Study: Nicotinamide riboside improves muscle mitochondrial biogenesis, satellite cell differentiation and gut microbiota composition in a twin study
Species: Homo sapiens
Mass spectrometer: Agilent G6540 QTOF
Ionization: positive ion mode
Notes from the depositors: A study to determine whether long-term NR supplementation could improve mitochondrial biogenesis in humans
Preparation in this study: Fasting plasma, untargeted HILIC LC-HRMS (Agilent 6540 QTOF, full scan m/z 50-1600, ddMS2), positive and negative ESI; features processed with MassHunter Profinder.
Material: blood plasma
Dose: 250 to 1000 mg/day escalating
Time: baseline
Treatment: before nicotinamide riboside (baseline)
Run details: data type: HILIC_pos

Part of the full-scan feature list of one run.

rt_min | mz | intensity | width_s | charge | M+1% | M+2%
4.35 | 265.034 | 1.2e3 | 4 | - | - | -
4.35 | 249.135 | 1.1e3 | 4 | - | - | -
4.35 | 156.114 | 8.3e2 | 10 | - | - | -
4.35 | 432.121 | 6.8e2 | 4 | - | - | -
4.35 | 454.206 | 6.1e2 | 4 | - | - | -
4.35 | 222.109 | 5.4e2 | 5 | - | - | -
4.35 | 598.252 | 5.2e2 | 3 | - | - | -
4.35 | 541.448 | 5.2e2 | 20 | - | - | -
4.35 | 350.112 | 5.1e2 | 4 | - | - | -
4.35 | 520.059 | 5.0e2 | 3 | - | - | -
4.36 | 130.065 | 2.2e3 | 4 | - | - | -
4.36 | 249.062 | 2.2e3 | 4 | 1 | 17 | -
4.36 | 142.065 | 1.5e3 | 4 | - | - | -
4.36 | 867.545 | 7.0e2 | 2 | 1 | 61 | -
4.36 | 142.097 | 6.8e2 | 29 | - | - | -
4.36 | 402.098 | 6.4e2 | 4 | - | - | -
4.36 | 316.323 | 6.0e2 | 10 | - | - | -
4.36 | 160.076 | 5.3e2 | 4 | - | - | -
4.36 | 171.149 | 5.1e2 | 14 | - | - | -
4.36 | 476.190 | 4.9e2 | 5 | - | - | -
4.36 | 119.069 | 4.4e2 | 3 | - | - | -
4.36 | 440.376 | 4.3e2 | 8 | - | - | -
4.37 | 117.058 | 1.6e3 | 4 | - | - | -
4.37 | 196.023 | 1.2e3 | 4 | - | - | -
4.37 | 411.116 | 1.1e3 | 3 | - | - | -
4.37 | 446.138 | 8.0e2 | 4 | - | - | -
4.37 | 475.133 | 6.8e2 | 3 | - | - | -
4.37 | 94.065 | 5.5e2 | 3 | - | - | -
4.37 | 114.092 | 4.7e2 | 4 | - | - | -
4.37 | 227.211 | 4.2e2 | 4 | - | - | -
4.37 | 308.270 | 4.0e2 | 5 | - | - | -
4.37 | 457.161 | 3.8e2 | 10 | - | - | -
4.38 | 115.087 | 1.4e3 | 4 | - | - | -
4.38 | 375.098 | 1.1e3 | 5 | - | - | -
4.38 | 359.124 | 1.0e3 | 12 | - | - | -
4.38 | 237.234 | 6.6e2 | 9 | - | - | -
4.38 | 378.323 | 6.6e2 | 12 | - | - | -
4.38 | 136.075 | 5.7e2 | 4 | - | - | -
4.38 | 224.176 | 4.7e2 | 20 | - | - | -
4.38 | 346.070 | 4.0e2 | 5 | - | - | -
